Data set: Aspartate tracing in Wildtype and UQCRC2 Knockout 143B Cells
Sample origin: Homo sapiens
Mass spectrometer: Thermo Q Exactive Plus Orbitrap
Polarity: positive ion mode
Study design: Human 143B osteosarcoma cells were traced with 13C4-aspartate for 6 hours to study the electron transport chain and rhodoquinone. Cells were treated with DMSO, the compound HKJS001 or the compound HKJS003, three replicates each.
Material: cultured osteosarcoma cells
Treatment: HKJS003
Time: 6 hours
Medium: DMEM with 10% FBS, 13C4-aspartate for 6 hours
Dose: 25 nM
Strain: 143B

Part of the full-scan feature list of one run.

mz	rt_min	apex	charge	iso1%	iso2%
90.055	4.42	7.8e5	-	-	-
88.022	4.42	7.1e5	-	-	-
98.984	4.44	1.7e6	-	-	-
120.081	4.44	3.8e5	-	-	-
258.169	4.44	2.7e5	-	-	-
100.112	4.47	1.4e6	-	-	-
136.062	4.47	6.9e5	1	6	-
220.118	4.54	1.0e8	1	10	1
202.107	4.54	5.6e6	1	10	-
184.097	4.54	2.7e6	1	9	-
144.982	4.54	2.5e6	1	4	-
90.055	4.54	1.1e6	1	4	-
119.086	4.54	4.2e5	-	-	-
221.115	4.54	3.7e5	-	-	-
246.114	4.54	3.2e5	-	-	-
461.210	4.54	2.7e5	1	22	-
174.112	4.54	2.6e5	-	-	-
242.099	4.56	7.5e6	1	9	1
218.139	4.59	1.7e6	1	12	9
220.106	4.59	6.9e5	-	-	-
103.054	4.61	1.1e6	-	-	-
155.154	4.63	2.5e6	-	-	-
166.086	4.66	2.1e7	-	-	-
171.149	4.66	7.7e6	-	-	-
121.084	4.66	2.2e6	-	-	-
118.065	4.66	1.1e6	-	-	-
258.073	4.66	7.0e5	1	10	8
114.066	4.68	1.1e7	1	4	-
100.112	4.68	1.5e6	-	-	-
198.087	4.68	2.7e5	-	-	-
74.097	4.73	5.7e6	-	-	-
166.078	4.73	3.0e5	-	-	-
213.098	4.75	2.2e6	-	-	-
91.055	4.75	6.5e5	1	8	-
120.076	4.75	3.4e5	-	-	-
120.084	4.75	2.7e5	-	-	-
166.086	4.78	4.3e7	1	10	-
121.084	4.78	4.8e6	1	4	-
118.065	4.78	2.3e6	1	9	6
131.049	4.78	6.5e5	1	12	-
120.081	4.80	5.3e7	1	7	-
103.054	4.80	4.4e6	1	9	-
149.060	4.80	7.3e5	1	11	-
185.111	4.80	3.0e5	-	-	-
144.982	4.83	2.5e6	-	-	-
171.113	4.83	2.3e6	-	-	-
146.980	4.83	1.2e6	-	-	-
157.079	4.83	5.3e5	1	10	-
107.049	4.83	3.3e5	-	-	-
88.076	4.87	7.1e6	-	-	-
215.154	4.87	2.8e6	1	15	-
243.185	4.87	7.2e5	-	-	-
229.170	4.87	3.3e5	-	-	-
86.060	4.87	3.2e5	-	-	-
210.050	4.87	3.2e5	-	-	-
149.023	4.90	1.2e6	-	-	-
171.149	4.92	7.6e6	-	-	-
88.022	4.95	6.1e5	-	-	-
104.107	5.02	6.3e5	-	-	-
74.097	5.07	5.7e6	-	-	-
86.097	5.09	3.2e6	-	-	-
88.076	5.14	6.9e6	-	-	-
112.051	5.14	4.0e5	-	-	-
86.097	5.21	1.3e7	-	-	-
212.095	5.26	3.0e7	-	-	-
133.105	5.26	2.4e6	-	-	-
171.113	5.26	2.3e6	-	-	-
98.984	5.26	1.4e6	-	-	-
214.090	5.29	1.4e6	1	7	-
86.097	5.34	1.7e7	1	0	-
74.097	5.34	5.0e6	-	-	-
271.143	5.34	4.9e5	1	10	-
132.097	5.34	2.7e5	-	-	-
204.123	5.46	1.6e7	1	10	1
74.097	5.46	5.9e6	-	-	-
445.164	5.46	3.7e5	-	-	-
162.076	5.50	4.8e5	1	9	-
79.022	5.53	1.7e6	-	-	-
98.984	5.53	1.5e6	-	-	-
149.023	5.53	1.3e6	-	-	-
243.185	5.53	3.8e5	-	-	-
86.097	5.62	2.7e7	1	6	-
150.058	5.62	5.7e6	-	-	-
130.050	5.62	6.8e5	-	-	-
241.079	5.62	6.1e5	-	-	-
132.102	5.65	3.7e7	1	7	1
219.097	5.65	2.1e6	1	9	-
133.032	5.67	4.8e6	-	-	-
239.106	5.67	1.1e6	-	-	-
184.060	5.67	4.4e5	1	11	-
86.094	5.67	2.8e5	-	-	-
84.045	5.67	2.6e5	-	-	-
79.022	5.70	1.5e6	-	-	-
100.112	5.70	1.5e6	-	-	-
118.086	5.72	3.1e7	1	0	-
119.090	5.72	1.8e6	1	8	-
86.097	5.75	2.1e7	-	-	-
102.055	5.75	3.9e5	-	-	-
75.100	5.77	3.6e5	-	-	-
150.058	5.79	1.9e7	1	0	5
133.032	5.79	7.7e6	1	6	5
104.053	5.79	2.7e6	1	4	4
151.061	5.79	1.0e6	1	9	5
141.066	5.79	3.1e5	-	-	-
215.154	5.82	3.2e6	1	13	-
155.154	5.82	2.2e6	1	9	-
243.185	5.82	9.0e5	1	17	-
183.185	5.82	5.7e5	-	-	-
229.169	5.82	3.1e5	-	-	-
157.079	5.82	2.7e5	-	-	-
74.097	5.84	6.2e6	-	-	-
205.097	5.84	4.7e6	1	12	-
118.065	5.84	5.2e5	-	-	-
188.070	5.87	1.0e7	1	12	-
146.060	5.87	6.7e5	-	-	-
159.092	5.87	3.3e5	-	-	-
130.159	5.89	2.5e6	-	-	-
144.081	5.89	3.7e5	1	10	-
95.061	5.91	3.7e5	-	-	-
171.149	5.94	7.7e6	-	-	-
88.076	5.94	6.7e6	-	-	-
98.984	5.94	1.5e6	-	-	-
74.097	5.96	6.3e6	-	-	-
189.087	5.96	8.6e5	1	9	-
130.050	5.96	7.3e5	-	-	-
100.112	6.01	1.5e6	-	-	-
119.086	6.04	3.8e5	-	-	-
74.097	6.11	6.5e6	1	5	-
79.022	6.13	1.2e6	-	-	-
139.050	6.21	1.4e6	1	7	-
74.097	6.23	6.7e6	-	-	-
243.185	6.23	2.7e5	-	-	-
88.076	6.25	7.1e6	-	-	-
74.097	6.28	6.5e6	-	-	-
146.980	6.33	5.4e5	-	-	-
203.139	6.33	2.9e5	-	-	-
72.081	6.38	3.4e6	-	-	-
104.071	6.38	7.5e5	-	-	-
187.108	6.38	2.9e5	1	14	-
119.085	6.42	3.4e5	-	-	-
130.086	6.42	3.0e5	-	-	-
86.097	6.47	7.3e5	-	-	-
129.102	6.47	6.8e5	-	-	-
113.107	6.50	4.5e6	1	7	-
130.086	6.52	3.7e5	-	-	-
72.081	6.55	1.2e7	1	6	-
90.092	6.55	6.4e5	-	-	-
224.128	6.55	3.6e5	1	13	-
118.086	6.59	2.2e7	1	0	-
72.081	6.59	1.4e7	1	5	-
119.090	6.59	1.2e6	1	7	-
79.022	6.62	9.2e5	-	-	-
98.984	6.67	1.3e6	-	-	-
90.092	6.67	7.9e5	-	-	-
149.023	6.69	1.3e6	-	-	-
157.079	6.69	3.0e5	-	-	-
88.022	6.71	6.0e5	-	-	-
116.071	6.76	2.6e7	-	-	-
98.984	6.76	1.3e6	-	-	-
116.071	6.84	3.2e7	1	6	-
70.066	6.84	2.4e6	1	7	4
215.154	6.84	1.3e6	1	14	-
119.081	6.84	6.5e5	-	-	-
147.044	6.84	4.5e5	-	-	-
243.185	6.84	2.8e5	1	19	-
104.107	6.86	9.2e5	-	-	-
116.067	6.88	2.6e5	-	-	-
98.984	6.91	1.3e6	-	-	-
79.022	6.91	8.7e5	-	-	-
118.065	6.91	6.4e5	-	-	-
88.022	6.91	6.0e5	-	-	-
122.081	6.93	6.5e5	-	-	-
119.086	6.93	3.9e5	-	-	-
88.076	6.96	7.4e6	-	-	-
170.092	6.96	1.6e6	1	7	-
157.079	6.96	3.3e5	-	-	-
250.051	6.98	2.0e6	1	8	9
91.055	6.98	1.6e6	1	7	-
79.022	6.98	8.6e5	-	-	-
118.065	6.98	6.9e5	1	10	-
226.045	6.98	4.9e5	1	12	-
182.081	7.00	1.6e7	1	10	1
136.076	7.00	7.5e6	1	0	-
165.054	7.00	5.7e6	1	10	-
123.044	7.00	3.0e6	1	8	-
234.077	7.00	2.9e6	1	9	5
119.049	7.00	2.0e6	1	10	-
147.044	7.00	1.6e6	1	10	-
137.079	7.00	6.8e5	-	-	-
72.081	7.00	6.4e5	-	-	-
95.049	7.00	6.2e5	-	-	-
146.165	7.03	1.5e6	-	-	-
121.065	7.03	2.5e5	-	-	-
122.081	7.08	1.7e6	1	5	-
128.071	7.08	6.3e5	-	-	-
162.112	7.13	1.2e7	-	-	-
74.097	7.13	7.5e6	-	-	-
160.133	7.17	4.4e5	-	-	-
146.117	7.20	2.2e6	1	8	-
163.116	7.20	1.0e6	1	7	-
171.113	7.22	1.4e6	-	-	-
144.102	7.22	2.7e5	-	-	-
198.089	7.25	6.6e5	1	7	-
175.108	7.27	4.9e5	1	10	-
100.112	7.30	1.7e6	-	-	-
79.022	7.32	7.3e5	-	-	-
173.092	7.34	6.5e5	1	8	-
98.984	7.37	1.4e6	-	-	-
166.053	7.37	8.7e5	1	6	5
146.980	7.39	4.0e5	-	-	-
112.112	7.42	4.0e5	-	-	-
74.097	7.44	7.5e6	-	-	-
88.076	7.44	7.5e6	-	-	-
215.154	7.44	1.3e6	1	15	-
129.139	7.44	3.6e5	-	-	-
157.079	7.44	3.3e5	-	-	-
243.185	7.44	3.1e5	-	-	-
185.111	7.44	2.8e5	-	-	-
119.086	7.47	4.2e5	-	-	-
98.984	7.49	1.5e6	-	-	-
88.076	7.51	7.6e6	-	-	-
158.154	7.54	6.3e5	1	11	-
247.057	7.54	4.3e5	1	7	-
277.089	7.56	3.1e5	-	-	-
88.076	7.59	7.4e6	-	-	-
156.990	7.59	2.7e5	-	-	-
146.165	7.61	1.7e6	-	-	-
74.097	7.64	7.3e6	-	-	-
123.040	7.68	6.8e5	1	14	16
205.068	7.71	8.0e5	1	9	-
114.091	7.73	5.9e5	-	-	-
275.134	7.76	2.8e5	1	11	-
106.086	7.83	6.5e5	-	-	-
100.112	7.85	1.3e6	-	-	-
349.117	7.85	2.7e5	-	-	-
491.179	7.88	3.6e5	-	-	-
362.083	7.90	2.3e6	1	15	-
296.066	7.90	1.7e6	1	10	-
537.194	7.90	9.7e5	1	20	-
440.060	7.90	4.2e5	-	-	-
283.109	7.90	3.8e5	-	-	-
336.087	7.93	5.4e6	1	10	-
74.097	7.93	4.9e6	-	-	-
280.091	7.93	4.9e6	1	11	-
469.197	7.93	9.0e5	1	22	-
258.132	7.93	6.6e5	-	-	-
251.123	7.93	5.0e5	-	-	-
258.083	7.93	4.8e5	-	-	-
258.248	7.93	3.2e5	-	-	-
269.595	7.93	3.1e5	-	-	-
523.198	7.93	3.1e5	-	-	-
98.984	7.95	1.7e6	-	-	-
86.097	7.95	6.6e5	-	-	-
361.086	7.95	6.6e5	-	-	-
258.152	7.95	6.5e5	-	-	-
261.604	7.95	3.0e5	-	-	-
166.062	7.95	2.5e5	-	-	-
515.212	7.97	5.9e6	1	22	4
155.154	7.97	1.7e6	-	-	-
157.079	7.97	1.0e6	-	-	-
397.646	7.97	4.6e5	2	46	-
526.197	7.97	4.4e5	2	38	-
258.110	8.00	5.8e8	1	9	1
104.107	8.00	2.1e7	1	6	-
184.073	8.00	5.2e6	1	6	-
284.106	8.00	1.4e6	-	-	-
269.094	8.00	1.3e6	-	-	-
262.102	8.00	8.7e5	-	-	-
240.099	8.00	3.2e5	-	-	-
125.000	8.02	1.6e6	-	-	-
90.055	8.02	8.9e5	-	-	-
132.077	8.04	5.0e7	1	7	-
74.061	8.04	5.3e6	1	4	-
259.107	8.04	1.8e6	-	-	-
133.074	8.04	5.8e5	-	-	-
399.137	8.04	3.4e5	-	-	-
120.066	8.07	2.0e7	1	5	1
102.055	8.07	5.1e6	1	6	-
156.077	8.07	4.4e6	-	-	-
258.079	8.07	4.0e5	-	-	-
170.057	8.09	4.2e6	-	-	-
72.081	8.09	6.1e5	-	-	-
130.050	8.09	5.4e5	-	-	-
405.209	8.09	3.8e5	-	-	-
497.059	8.09	2.8e5	-	-	-
164.029	8.09	2.7e5	-	-	-
258.144	8.09	2.6e5	-	-	-
86.060	8.12	6.7e5	-	-	-
147.076	8.14	4.0e6	-	-	-
84.045	8.14	1.2e6	-	-	-
133.074	8.14	8.6e5	-	-	-
156.077	8.16	6.2e6	1	8	-
129.066	8.16	2.2e6	-	-	-
132.077	8.19	7.8e7	1	0	1
90.055	8.19	3.8e6	1	3	-
130.159	8.19	1.3e6	-	-	-
309.129	8.19	1.0e6	1	13	-
332.561	8.19	9.0e5	2	26	-
101.071	8.19	7.2e5	-	-	-
114.066	8.19	6.4e5	-	-	-
170.057	8.21	9.7e6	1	5	-
664.115	8.21	4.2e6	1	26	7
123.055	8.21	3.5e6	-	-	-
72.081	8.21	9.1e5	-	-	-
133.074	8.21	8.0e5	-	-	-
248.035	8.21	5.2e5	-	-	-
542.067	8.21	4.1e5	-	-	-
686.097	8.21	4.1e5	1	27	-
136.062	8.21	2.5e5	-	-	-
110.071	8.24	2.7e6	-	-	-
129.066	8.24	2.6e6	1	6	-
348.070	8.24	8.6e5	-	-	-
83.061	8.24	6.5e5	-	-	-
343.164	8.24	4.8e5	-	-	-
230.095	8.24	3.1e5	-	-	-
131.047	8.28	6.4e5	-	-	-
147.068	8.28	4.9e5	-	-	-
130.042	8.28	4.7e5	-	-	-
358.163	8.28	3.1e5	-	-	-
191.040	8.28	3.0e5	-	-	-
130.039	8.28	2.5e5	-	-	-
147.069	8.31	1.5e6	-	-	-
130.044	8.31	1.4e6	-	-	-
215.154	8.31	9.3e5	-	-	-
130.059	8.31	4.6e5	-	-	-
147.088	8.31	4.1e5	-	-	-
130.038	8.31	3.8e5	-	-	-
147.063	8.31	3.7e5	-	-	-
129.139	8.31	3.6e5	-	-	-
84.042	8.31	2.7e5	-	-	-
98.984	8.33	1.3e6	-	-	-
315.114	8.33	6.3e5	1	18	21
130.064	8.33	3.2e5	-	-	-
151.047	8.36	9.1e5	-	-	-
152.031	8.36	6.3e5	-	-	-
79.042	8.36	5.2e5	-	-	-
185.032	8.36	4.8e5	-	-	-
130.033	8.36	4.2e5	-	-	-
349.064	8.36	3.9e5	-	-	-
84.045	8.38	5.9e7	1	5	-
169.058	8.38	3.4e6	-	-	-
85.048	8.38	2.8e6	1	3	-
171.076	8.38	1.2e6	1	9	-
147.076	8.40	2.6e8	1	5	1
130.050	8.40	2.6e8	1	5	1
131.053	8.40	1.4e7	1	2	-
148.079	8.40	1.4e7	1	2	1
101.071	8.40	6.1e6	1	4	-
148.073	8.40	2.0e6	1	6	-
85.029	8.40	5.4e5	-	-	-
136.021	8.40	3.6e5	-	-	-
112.039	8.40	3.4e5	-	-	-
126.022	8.43	3.0e6	-	-	-
110.027	8.43	5.8e5	-	-	-
80.050	8.43	5.3e5	-	-	-
293.145	8.43	2.9e5	-	-	-
294.060	8.43	2.5e5	-	-	-
365.105	8.43	2.5e5	-	-	-
147.056	8.45	4.2e5	-	-	-
146.092	8.45	3.1e5	-	-	-
147.135	8.45	3.0e5	-	-	-
147.092	8.45	3.0e5	-	-	-
130.098	8.45	2.6e5	-	-	-
110.071	8.47	2.2e6	-	-	-
361.182	8.47	5.3e5	-	-	-
84.045	8.50	5.5e7	-	-	-
88.076	8.50	7.2e6	-	-	-
148.082	8.50	3.4e5	-	-	-
522.120	8.50	2.6e5	-	-	-
98.984	8.52	1.3e6	-	-	-
100.112	8.55	1.4e6	-	-	-
171.149	8.57	7.3e6	-	-	-
126.022	8.57	7.2e6	1	3	5
130.159	8.57	1.5e6	-	-	-
330.072	8.57	1.0e6	-	-	-
90.055	8.57	9.5e5	-	-	-
172.060	8.57	5.3e5	-	-	-
346.046	8.57	2.9e5	-	-	-
399.144	8.59	3.4e6	1	16	-
190.071	8.59	1.6e6	1	9	-
155.154	8.59	9.2e5	-	-	-
79.022	8.59	4.9e5	-	-	-
119.086	8.59	4.7e5	-	-	-
416.373	8.59	4.5e5	1	27	-
95.061	8.59	3.6e5	-	-	-
250.093	8.59	3.2e5	-	-	-
86.097	8.62	1.3e6	-	-	-
311.100	8.64	7.3e5	-	-	-
104.071	8.64	6.0e5	-	-	-
233.059	8.64	4.5e5	-	-	-
308.090	8.67	3.5e7	1	11	4
179.048	8.67	1.1e6	-	-	-
184.044	8.69	5.4e5	-	-	-
149.063	8.69	3.9e5	-	-	-
491.156	8.71	1.0e6	1	18	-
184.157	8.71	4.3e5	-	-	-
263.054	8.71	2.6e5	-	-	-
183.991	8.74	7.2e5	-	-	-
582.209	8.74	2.9e5	-	-	-
102.055	8.76	1.9e6	-	-	-
